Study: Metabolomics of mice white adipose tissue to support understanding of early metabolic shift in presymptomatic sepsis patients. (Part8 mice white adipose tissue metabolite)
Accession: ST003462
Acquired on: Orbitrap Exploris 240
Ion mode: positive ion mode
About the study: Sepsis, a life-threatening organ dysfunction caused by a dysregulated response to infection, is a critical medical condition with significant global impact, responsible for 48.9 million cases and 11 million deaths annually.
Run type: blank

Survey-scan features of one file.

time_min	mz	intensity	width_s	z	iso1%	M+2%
7.24	99.080	1.4e5	9	-	-	-
7.24	159.982	8.7e4	25	-	-	-
7.25	127.015	4.3e5	3	-	-	-
7.25	181.122	1.9e5	15	-	-	-
7.25	225.149	1.6e5	5	-	-	-
7.26	836.919	4.4e5	3	-	-	-
7.26	793.029	4.1e5	4	-	-	-
7.26	886.206	3.5e5	3	-	-	-
7.26	753.427	3.2e5	3	-	-	-
7.26	793.185	1.9e5	3	-	-	-
7.26	278.888	9.7e4	94	-	-	-
7.27	93.070	4.1e5	3	-	-	-
7.27	792.870	4.0e5	7	-	-	-
7.27	792.924	3.6e5	3	-	-	-
7.27	753.227	3.2e5	5	-	-	-
7.27	753.277	2.5e5	3	-	-	-
7.27	142.123	2.3e5	3	-	-	-
7.27	193.122	2.3e5	3	-	-	-
7.27	857.450	2.1e5	4	-	-	-
7.27	322.915	1.3e5	45	-	-	-
7.29	183.102	4.1e5	25	-	-	-
7.29	123.117	3.4e5	15	-	-	-
7.29	753.377	3.4e5	3	-	-	-
7.29	183.138	2.0e5	3	-	-	-
7.31	837.087	3.8e5	7	-	-	-
7.32	173.117	4.5e5	7	-	-	-
7.32	154.123	2.6e5	3	-	-	-
7.32	810.092	2.1e5	5	-	-	-
7.32	137.096	2.1e5	4	-	-	-
7.33	87.080	1.6e5	33	-	-	-
7.34	813.992	2.6e5	6	-	-	-
7.37	240.157	3.8e5	3	-	-	-
7.37	228.150	2.3e5	3	-	-	-
7.38	133.086	3.4e5	3	-	-	-
7.38	194.116	2.0e5	22	-	-	-
7.38	153.091	1.9e5	9	-	-	-
7.39	85.065	3.7e5	3	-	-	-
7.39	818.223	2.1e5	6	-	-	-
7.41	84.960	2.0e5	22	-	-	-
7.42	187.133	4.2e5	3	-	-	-
7.42	209.115	1.8e5	3	-	-	-
7.44	229.143	2.7e5	5	-	-	-
7.48	155.143	3.7e5	3	-	-	-
7.49	121.101	1.9e5	6	-	-	-
7.49	118.979	1.5e5	7	-	-	-
7.49	125.096	1.4e5	5	-	-	-
7.52	304.175	2.2e5	13	-	-	-
7.52	237.148	1.6e5	7	-	-	-
7.52	226.141	1.6e5	3	-	-	-
7.53	100.076	2.1e5	18	-	-	-
7.54	241.142	1.8e5	3	-	-	-
7.54	215.128	1.7e5	3	-	-	-
7.54	253.142	1.6e5	8	-	-	-
7.55	88.022	4.1e5	3	-	-	-
7.55	223.169	1.6e5	7	-	-	-
7.55	179.107	1.6e5	12	-	-	-
7.56	230.175	3.5e5	3	-	-	-
7.58	259.201	2.1e5	3	-	-	-
7.58	141.102	1.7e5	18	-	-	-
7.58	99.044	1.4e5	6	-	-	-
7.59	684.418	4.4e5	3	-	-	-
7.59	179.143	2.4e5	12	-	-	-
7.59	215.164	2.3e5	13	-	-	-
7.59	121.101	1.4e5	6	-	-	-
7.60	728.443	3.2e5	3	-	-	-
7.62	217.143	2.9e5	7	-	-	-
7.62	225.110	2.7e5	6	-	-	-
7.62	198.185	2.1e5	3	-	-	-
7.63	243.159	2.0e5	4	-	-	-
7.63	153.091	1.5e5	8	-	-	-
7.64	196.170	1.6e5	10	-	-	-
7.65	593.370	3.5e5	3	-	-	-
7.65	460.780	1.3e5	6	-	-	-
7.66	187.133	4.3e5	4	-	-	-
7.66	201.149	3.5e5	8	-	-	-
7.66	683.547	2.8e5	3	-	-	-
7.66	173.117	2.5e5	5	-	-	-
7.66	251.200	2.4e5	5	-	-	-
7.66	237.148	1.9e5	7	-	-	-
7.66	372.244	1.4e5	5	-	-	-
7.67	137.096	3.4e5	4	-	-	-
7.67	209.115	3.0e5	3	-	-	-
7.67	240.196	2.7e5	3	-	-	-
7.67	256.191	2.7e5	5	-	-	-
7.67	271.190	2.5e5	9	-	-	-
7.67	311.183	2.2e5	5	-	-	-
7.67	185.153	1.7e5	5	-	-	-
7.67	226.951	1.4e5	3	-	-	-
7.68	536.407	2.5e5	3	-	-	-
7.68	125.096	1.4e5	5	-	-	-
7.69	239.128	3.2e5	4	-	-	-
7.69	153.127	1.9e5	3	-	-	-
7.69	231.159	1.6e5	4	-	-	-
7.69	199.133	1.5e5	3	-	-	-
7.70	283.263	1.5e5	9	-	-	-
7.70	253.180	1.5e5	7	-	-	-
7.71	169.086	1.9e5	13	-	-	-
7.73	258.206	3.8e5	3	-	-	-
7.73	198.185	3.4e5	3	-	-	-
7.73	183.138	3.1e5	17	-	-	-
